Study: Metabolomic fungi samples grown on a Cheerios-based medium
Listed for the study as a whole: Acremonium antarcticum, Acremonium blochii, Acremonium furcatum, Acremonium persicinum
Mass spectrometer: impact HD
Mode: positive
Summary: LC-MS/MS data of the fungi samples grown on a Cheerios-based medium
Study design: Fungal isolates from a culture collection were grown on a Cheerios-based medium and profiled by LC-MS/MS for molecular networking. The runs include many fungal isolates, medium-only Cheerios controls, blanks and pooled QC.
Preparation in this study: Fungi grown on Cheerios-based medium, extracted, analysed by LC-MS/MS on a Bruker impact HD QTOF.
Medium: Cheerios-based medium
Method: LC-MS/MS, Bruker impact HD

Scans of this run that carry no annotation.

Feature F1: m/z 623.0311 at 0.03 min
1. 623.032:999
2. 540.007:640
3. 477.991:310
4. 558.017:229
5. 393.969:228
6. 455.987:155
7. 415.969:150
8. 413.971:105
9. 541.004:97
10. 475.991:91
11. 331.951:82
12. 457.986:78
13. 351.961:63
14. 411.977:50
15. 353.958:49
16. 478.984:47
17. 559.025:45
18. 289.941:41
19. 269.936:40
20. 394.961:31

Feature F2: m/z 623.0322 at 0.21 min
1. 540.007:999
2. 623.034:983
3. 558.021:369
4. 455.988:286
5. 393.968:271
6. 477.990:195
7. 541.007:133
8. 415.969:132
9. 475.989:118
10. 413.974:115
11. 457.987:114
12. 353.949:89
13. 289.944:73
14. 351.956:68
15. 416.962:68
16. 333.944:59
17. 559.014:59
18. 329.955:56
19. 125.992:55
20. 287.947:54
21. 478.984:54
22. 395.966:51
23. 331.953:50

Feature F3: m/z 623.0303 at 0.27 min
1. 623.032:999
2. 540.005:838
3. 477.989:324
4. 558.014:237
5. 393.973:212
6. 475.994:190
7. 415.972:145
8. 455.985:116
9. 541.013:113
10. 289.935:76
11. 329.961:76
12. 351.960:70
13. 331.954:69
14. 413.979:69
15. 457.986:65
16. 496.002:56
17. 291.936:47
18. 371.966:46
19. 167.999:44
20. 478.992:41
21. 267.939:36

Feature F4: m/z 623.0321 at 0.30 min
1. 623.031:999
2. 540.006:911
3. 393.970:231
4. 477.992:229
5. 475.995:213
6. 558.017:211
7. 413.979:144
8. 541.008:128
9. 455.988:94
10. 331.948:87
11. 415.967:71
12. 354.941:64
13. 353.953:52
14. 394.973:42
15. 333.950:40
16. 269.937:40
17. 477.934:38
18. 329.961:37

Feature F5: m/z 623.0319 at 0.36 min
1. 623.033:999
2. 540.006:904
3. 477.986:302
4. 558.019:290
5. 455.982:250
6. 413.976:193
7. 475.996:127
8. 393.967:125
9. 541.006:77
10. 353.956:72
11. 415.970:60
12. 311.947:58
13. 333.951:56
14. 602.022:53
15. 267.943:52
16. 191.956:48
17. 290.927:46
18. 331.954:46
19. 559.013:44

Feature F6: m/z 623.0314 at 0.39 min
1. 623.033:999
2. 540.008:952
3. 477.991:434
4. 558.020:260
5. 455.983:213
6. 393.969:202
7. 413.981:188
8. 331.951:141
9. 475.996:117
10. 415.970:106
11. 541.006:101
12. 395.965:82
13. 333.943:81
14. 457.992:76
15. 479.002:68
16. 351.959:68
17. 287.948:66
18. 125.989:64
19. 291.935:63
20. 391.977:59
21. 476.996:54
22. 289.943:51
23. 520.003:46

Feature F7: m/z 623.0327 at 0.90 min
1. 623.032:999
2. 540.005:845
3. 477.991:328
4. 558.016:301
5. 393.971:172
6. 541.007:156
7. 475.994:141
8. 455.985:128
9. 331.952:125
10. 413.977:121
11. 415.973:94
12. 289.941:85
13. 287.945:69
14. 351.957:61
15. 395.964:60
16. 291.935:56
17. 290.920:46
18. 352.949:44
19. 416.965:40
20. 411.981:38
21. 414.971:35

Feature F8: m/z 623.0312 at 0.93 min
1. 623.033:999
2. 540.007:952
3. 558.016:363
4. 477.986:308
5. 393.973:228
6. 475.991:193
7. 415.968:172
8. 455.985:171
9. 413.976:121
10. 541.015:110
11. 351.955:99
12. 331.950:94
13. 289.945:84
14. 373.960:80
15. 559.023:74
16. 457.992:56
17. 291.935:56
18. 290.925:55
19. 353.960:54
20. 125.990:47
21. 352.942:46
22. 478.978:46
23. 414.957:45
24. 416.951:45
25. 375.960:44

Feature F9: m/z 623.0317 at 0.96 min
1. 623.029:999
2. 540.005:899
3. 558.013:319
4. 477.985:235
5. 393.968:196
6. 541.006:117
7. 475.993:103
8. 455.988:90
9. 413.976:79
10. 415.976:68
11. 291.937:64
12. 395.972:64
13. 311.942:61
14. 353.958:60
15. 289.943:57
16. 457.978:48
17. 125.985:46
18. 329.959:44

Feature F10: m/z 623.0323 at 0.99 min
1. 623.031:999
2. 540.006:871
3. 558.016:394
4. 477.991:247
5. 393.969:165
6. 351.960:141
7. 541.007:135
8. 413.969:131
9. 455.986:128
10. 415.974:127
11. 475.993:110
12. 331.957:95
13. 559.021:67
14. 269.933:67
15. 329.953:59
16. 291.937:57
17. 457.985:52
18. 395.968:50
19. 311.952:46
20. 232.921:42
21. 476.985:41
22. 478.987:39
23. 602.028:38
24. 353.959:38
25. 352.937:37
26. 248.921:36
27. 270.000:34
28. 287.948:34

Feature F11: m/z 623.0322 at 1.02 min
1. 623.029:999
2. 540.004:921
3. 477.987:490
4. 558.011:343
5. 475.992:258
6. 415.971:176
7. 393.971:159
8. 455.983:149
9. 331.958:140
10. 413.976:135
11. 541.002:91
12. 269.935:79
13. 351.960:78
14. 373.965:73
15. 478.988:70
16. 352.943:64
17. 290.927:58
18. 329.956:56
19. 289.934:55
20. 353.956:51
21. 99.992:49
22. 539.943:46
23. 457.980:45
24. 349.965:44
25. 371.971:44
26. 559.018:42
27. 274.931:41

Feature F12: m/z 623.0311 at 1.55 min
1. 623.034:999
2. 540.006:948
3. 558.016:315
4. 477.990:266
5. 475.994:196
6. 455.987:174
7. 331.953:128
8. 413.981:119
9. 393.966:116
10. 541.012:111
11. 351.958:86
12. 478.981:76
13. 289.944:68
14. 125.989:67
15. 353.953:60
16. 559.020:54
17. 352.942:51
18. 415.974:50
19. 416.959:49
20. 245.933:47
21. 288.927:43
22. 411.985:40
23. 476.994:40

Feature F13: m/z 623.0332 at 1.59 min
1. 623.031:999
2. 540.007:725
3. 558.018:376
4. 477.989:290
5. 475.993:272
6. 413.975:187
7. 393.970:138
8. 351.956:136
9. 455.986:128
10. 415.970:116
11. 540.997:90
12. 289.938:56
13. 311.944:53
14. 245.932:48
15. 559.017:47
16. 269.936:44
17. 478.993:44
18. 331.955:43
19. 287.942:39
20. 292.927:39
21. 391.972:38
22. 373.953:37

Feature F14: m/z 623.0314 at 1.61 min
1. 623.029:999
2. 540.006:820
3. 477.989:275
4. 558.018:213
5. 475.992:187
6. 455.988:165
7. 393.969:141
8. 413.977:127
9. 415.970:103
10. 541.010:98
11. 289.946:84
12. 478.988:76
13. 373.956:66
14. 292.921:55
15. 349.965:54
16. 353.958:53
17. 288.929:53
18. 395.963:52
19. 247.929:51
20. 331.951:48
21. 457.982:48
22. 311.950:46
23. 167.997:43
24. 351.956:42
25. 329.958:42
26. 411.980:41
27. 352.946:39
28. 291.932:38

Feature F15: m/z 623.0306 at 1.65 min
1. 623.032:999
2. 540.005:792
3. 558.017:294
4. 477.987:198
5. 455.986:142
6. 475.992:131
7. 393.966:102
8. 457.986:88
9. 415.970:81
10. 413.972:78
11. 289.940:73
12. 351.959:71
13. 373.961:68
14. 541.012:67
15. 333.950:57
16. 395.970:51
17. 311.947:50
18. 245.936:43
19. 274.935:40
20. 478.988:40
21. 476.995:33
22. 391.972:32

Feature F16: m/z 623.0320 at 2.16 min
1. 623.032:999
2. 540.005:906
3. 477.989:329
4. 558.014:233
5. 393.974:144
6. 331.950:138
7. 476.000:103
8. 455.990:88
9. 541.009:80
10. 415.965:67
11. 289.947:58
12. 247.934:53
13. 290.926:50
14. 457.984:48
15. 413.976:46
16. 309.950:39
17. 349.961:39
18. 479.000:37
19. 395.962:37
20. 269.934:35
21. 559.025:34

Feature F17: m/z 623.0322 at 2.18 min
1. 623.031:999
2. 540.007:879
3. 477.990:392
4. 558.012:238
5. 393.972:176
6. 413.980:157
7. 475.993:155
8. 415.970:149
9. 541.007:149
10. 455.987:96
11. 331.952:82
12. 457.979:65
13. 289.951:62
14. 125.989:53
15. 351.964:48
16. 542.012:47
17. 186.965:40
18. 269.938:36

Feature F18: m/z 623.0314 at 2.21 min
1. 623.032:999
2. 540.005:891
3. 477.989:481
4. 558.016:200
5. 393.972:153
6. 475.990:133
7. 455.988:128
8. 413.977:99
9. 415.973:93
10. 353.956:90
11. 351.964:86
12. 331.958:79
13. 274.932:68
14. 541.007:53
15. 245.936:50
16. 289.945:49
17. 204.971:46
18. 395.969:42
19. 291.941:40
20. 476.980:38
21. 333.954:37

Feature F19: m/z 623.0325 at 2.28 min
1. 623.030:999
2. 540.006:854
3. 558.016:269
4. 477.986:207
5. 475.995:200
6. 455.989:191
7. 413.980:124
8. 415.970:95
9. 541.006:93
10. 331.952:85
11. 393.970:81
12. 351.962:72
13. 478.970:59
14. 559.023:58
15. 457.981:55
16. 289.942:48
17. 373.959:46
18. 371.968:39
19. 391.973:39
20. 309.955:37
21. 477.002:37
22. 433.986:36

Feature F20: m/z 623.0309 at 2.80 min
1. 623.031:999
2. 540.004:847
3. 477.987:343
4. 558.015:223
5. 455.981:217
6. 393.966:182
7. 541.012:178
8. 475.991:176
9. 337.108:116
10. 415.971:107
11. 413.969:101
12. 331.951:97
13. 457.977:72
14. 333.948:65
15. 289.945:64
16. 269.940:53
17. 602.014:51
18. 352.942:50
19. 125.991:45
20. 353.949:44
21. 291.943:42
22. 311.947:42
23. 373.966:42
24. 538.004:40
25. 560.019:40

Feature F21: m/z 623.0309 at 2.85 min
1. 623.031:999
2. 540.005:938
3. 477.988:347
4. 393.969:213
5. 558.016:176
6. 455.986:161
7. 475.993:159
8. 541.012:142
9. 415.973:142
10. 331.953:110
11. 413.969:109
12. 457.980:70
13. 329.953:68
14. 351.954:64
15. 323.110:59
16. 559.024:57
17. 245.936:50
18. 395.965:48
19. 478.979:48
20. 291.941:41
21. 206.990:40
22. 369.175:38
23. 295.114:37

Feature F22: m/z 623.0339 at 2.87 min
1. 623.031:999
2. 540.006:875
3. 477.989:410
4. 455.984:253
5. 558.018:199
6. 475.999:196
7. 393.973:152
8. 415.975:125
9. 291.938:91
10. 413.981:80
11. 541.017:72
12. 457.982:65
13. 331.949:62
14. 269.940:60
15. 295.117:60
16. 494.000:58
17. 353.968:56
18. 333.948:51
19. 212.915:47
20. 478.996:44
21. 416.948:43
22. 309.156:42
23. 349.965:42
24. 373.956:42
25. 289.943:41
26. 321.164:40
27. 395.961:40

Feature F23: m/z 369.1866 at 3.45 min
1. 367.237:999
2. 207.102:131
3. 238.144:121
4. 276.172:119
5. 307.216:99
6. 195.101:94
7. 264.173:94
8. 261.147:72
9. 262.154:72
10. 123.040:71
11. 265.174:67
12. 194.095:66
13. 237.107:64
14. 123.080:64
15. 176.110:62
16. 208.107:59
17. 277.177:58
18. 239.156:54
19. 156.098:53
20. 235.140:53
21. 369.186:51
22. 209.078:51
23. 206.093:47
24. 182.088:45
25. 167.083:45
26. 292.198:45
27. 196.106:44
28. 218.103:44

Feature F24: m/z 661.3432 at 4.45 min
1. 269.173:999
2. 285.169:567
3. 249.147:316
4. 267.157:293
5. 331.176:251
6. 239.165:200
7. 193.085:194
8. 229.109:153
9. 197.076:133
10. 231.138:130
11. 155.069:128
12. 169.085:115
13. 215.091:115
14. 171.066:101
15. 270.178:101
16. 286.174:99
17. 201.077:84
18. 167.070:83
19. 123.041:79
20. 111.080:77
21. 313.162:75
22. 163.075:74
23. 137.055:73
24. 179.069:70
25. 153.052:70
26. 221.153:70
27. 240.165:70
28. 250.150:70

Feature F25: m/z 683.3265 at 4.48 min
1. 353.157:999
2. 354.158:152
3. 195.098:148
4. 371.171:144
5. 137.056:127
6. 123.040:114
7. 139.075:101
8. 197.077:99
9. 351.147:99
10. 355.173:96
11. 237.109:95
12. 351.184:89
13. 209.078:85
14. 329.157:79
15. 251.127:75
16. 295.150:74
17. 211.095:73
18. 179.104:72
19. 123.079:72
20. 341.156:65
21. 267.120:64
22. 309.168:63
23. 249.113:59
24. 281.138:58
25. 99.043:57
26. 265.141:55
27. 327.143:54
28. 239.084:54

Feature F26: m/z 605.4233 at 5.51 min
1. 605.423:999
2. 137.056:56
3. 123.041:55
4. 123.080:33
5. 193.082:32
6. 197.078:31
7. 253.138:24
8. 163.109:23
9. 209.074:22
10. 329.148:21
11. 309.134:19
12. 141.090:18
13. 295.149:17
14. 279.121:17
15. 327.138:17
16. 137.096:15
17. 255.121:15
18. 285.137:15
19. 267.114:15
20. 191.065:15
21. 221.112:15
22. 223.097:15
23. 277.136:14
24. 211.090:14
25. 163.075:14
26. 403.193:13
27. 335.153:13
28. 121.099:13

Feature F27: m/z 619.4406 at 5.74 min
1. 619.439:999
2. 540.007:58
3. 123.039:27
4. 455.986:23
5. 558.031:20
6. 179.105:20
7. 329.161:19
8. 209.078:17
9. 255.120:17
10. 123.079:17
11. 265.104:16
12. 307.150:16
13. 183.061:15
14. 197.082:15
15. 193.086:15
16. 177.090:14
17. 477.985:14
18. 223.090:13
19. 97.062:13
20. 541.004:12
21. 195.101:12
22. 253.141:12
23. 351.176:11
24. 393.971:11
25. 403.199:11
26. 311.146:11
27. 125.058:10
28. 415.968:10

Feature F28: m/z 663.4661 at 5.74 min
1. 663.469:999
2. 123.039:181
3. 137.055:108
4. 197.079:94
5. 255.120:91
6. 271.115:82
7. 329.158:81
8. 181.081:77
9. 295.150:76
10. 195.096:66
11. 209.079:65
12. 365.192:62
13. 263.126:60
14. 403.181:58
15. 205.115:57
16. 179.104:53
17. 309.166:53
18. 347.180:52
19. 309.130:47
20. 237.106:46
21. 307.150:46
22. 341.155:46
23. 323.144:44
24. 233.115:44
25. 297.135:44
26. 139.075:43
27. 179.064:42
28. 113.060:42

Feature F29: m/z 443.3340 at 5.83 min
1. 443.334:999
2. 123.040:115
3. 123.078:52
4. 197.076:38
5. 183.061:32
6. 255.117:32
7. 237.111:29
8. 97.063:28
9. 137.054:23
10. 121.060:22
11. 101.057:21
12. 179.069:20
13. 237.147:20
14. 253.144:19
15. 163.110:19
16. 235.132:18
17. 111.078:18
18. 283.111:16
19. 223.090:16
20. 261.132:16
21. 209.074:16
22. 107.087:16
23. 239.088:16
24. 441.245:15
25. 121.100:15
26. 141.093:14
27. 135.041:14
28. 95.084:13

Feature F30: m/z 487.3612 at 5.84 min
1. 487.360:999
2. 209.078:115
3. 137.056:79
4. 123.081:64
5. 197.076:54
6. 211.096:48
7. 181.081:45
8. 195.099:41
9. 123.040:39
10. 125.019:38
11. 97.063:37
12. 219.097:37
13. 179.069:35
14. 223.091:35
15. 267.118:33
16. 109.064:31
17. 283.115:31
18. 150.100:30
19. 485.308:29
20. 123.118:28
21. 165.049:27
22. 121.099:27
23. 149.092:26
24. 99.043:26
25. 255.118:24
26. 111.077:23
27. 124.047:23
28. 325.169:23
